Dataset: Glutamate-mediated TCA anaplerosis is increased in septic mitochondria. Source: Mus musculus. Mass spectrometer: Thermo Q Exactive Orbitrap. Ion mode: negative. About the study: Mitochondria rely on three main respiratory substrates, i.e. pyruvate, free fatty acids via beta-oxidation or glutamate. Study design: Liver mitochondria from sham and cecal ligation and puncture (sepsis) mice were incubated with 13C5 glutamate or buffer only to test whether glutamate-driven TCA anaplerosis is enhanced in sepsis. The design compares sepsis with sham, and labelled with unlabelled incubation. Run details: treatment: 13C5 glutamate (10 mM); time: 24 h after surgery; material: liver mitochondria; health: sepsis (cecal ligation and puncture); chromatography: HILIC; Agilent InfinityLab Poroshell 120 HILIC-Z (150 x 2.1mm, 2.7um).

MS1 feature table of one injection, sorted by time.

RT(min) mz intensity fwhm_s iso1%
31.24 367.232 4.2e5 13 22
31.24 407.329 2.1e5 8 27
31.25 220.147 3.8e5 8 18
31.27 321.244 8.1e5 6 26
31.27 509.290 7.3e5 6 -
31.28 526.461 5.1e5 16 -
31.29 417.212 4.6e5 19 24
31.29 301.167 2.8e5 7 -
31.29 316.148 2.8e5 10 24
31.30 469.286 2.0e5 6 -
31.32 295.229 6.4e5 7 19
31.32 299.271 2.4e5 11 -
31.33 417.335 7.8e5 9 26
31.33 865.499 5.6e5 118 -
31.33 346.251 3.0e5 6 -
31.34 415.355 2.3e6 8 24
31.35 257.224 2.2e5 7 -
31.35 225.198 2.1e5 10 -
31.36 866.502 3.2e5 82 -
31.37 535.306 4.8e5 6 32
31.37 374.282 3.0e5 15 28
31.38 527.464 2.0e5 9 -
31.39 301.161 1.5e6 7 22
31.39 436.285 2.9e5 60 -
31.39 585.306 1.9e5 5 -
31.41 331.265 3.1e6 10 27
31.41 498.264 1.7e6 18 -
31.41 346.287 2.6e5 36 -
31.42 341.271 2.5e5 6 -
31.43 440.351 3.0e5 7 26
31.44 283.240 2.0e5 9 -
31.45 321.211 5.2e5 5 15
31.46 499.268 5.0e5 16 15
31.46 248.203 2.4e5 7 -
31.47 474.264 6.8e5 21 27
31.48 275.202 2.3e6 7 19
31.52 353.216 4.6e5 8 18
31.52 299.260 4.1e5 8 18
31.52 311.260 2.4e5 7 18
31.53 392.293 1.2e6 176 10
31.53 446.293 6.8e5 7 28
31.53 487.413 3.3e5 8 -
31.55 600.332 4.1e5 22 -
31.55 285.244 2.0e5 10 -
31.56 425.376 1.6e6 7 29
31.56 400.287 3.5e5 7 30
31.58 485.434 3.3e5 7 29
31.58 522.264 2.4e5 17 -
31.59 496.414 2.5e5 6 34
31.60 333.206 4.7e5 7 24
31.63 577.336 3.2e5 25 -
31.64 357.313 2.0e5 14 29
31.66 371.318 4.8e5 6 24
31.67 576.332 1.1e6 26 -
31.68 313.239 2.1e5 6 -
31.68 381.248 2.0e5 9 22
31.70 254.250 4.7e6 6 16
31.70 125.097 7.9e5 7 11
31.70 212.166 7.0e5 6 12
31.70 509.395 6.5e5 6 30
31.70 266.213 3.9e5 6 20
31.71 759.664 5.9e5 7 52
31.71 873.748 4.6e5 8 64
31.71 773.679 3.2e5 8 53
31.73 417.335 4.8e5 9 25
31.73 299.260 3.4e5 7 19
31.75 284.280 2.4e5 5 -
31.77 554.456 5.1e5 8 33
31.77 212.071 2.0e5 33 -
31.78 283.276 1.2e6 8 -
31.78 494.434 2.7e5 8 33
31.79 355.297 1.3e6 31 25
31.79 441.205 2.1e5 4 -
31.81 568.544 3.9e5 11 -
31.81 385.261 2.5e5 7 -
31.83 239.202 8.6e5 16 -
31.84 228.206 2.6e5 6 -
31.85 495.379 3.2e5 6 33
31.85 415.319 2.8e5 37 -
31.85 347.260 2.2e5 6 28
31.86 255.375 1.7e6 2 -
31.86 303.234 1.1e6 23 22
31.86 859.732 3.1e5 8 61
31.86 111.082 2.0e5 7 -
31.87 240.234 1.8e6 6 16
31.87 588.468 1.3e6 19 37
31.87 745.649 4.3e5 7 50
31.87 338.271 2.1e5 6 -
31.88 552.332 1.0e6 28 28
31.88 309.187 5.5e5 8 22
31.88 371.329 4.3e5 7 23
31.89 415.355 5.0e5 7 23
31.89 239.060 4.1e5 8 -
31.89 332.272 2.6e5 45 -
31.90 336.375 1.2e6 5 19
31.90 223.029 5.7e5 7 -
31.90 335.369 2.4e5 6 -
31.91 586.647 3.1e5 6 40
31.91 277.218 2.1e5 7 -
31.92 252.359 1.3e6 6 -
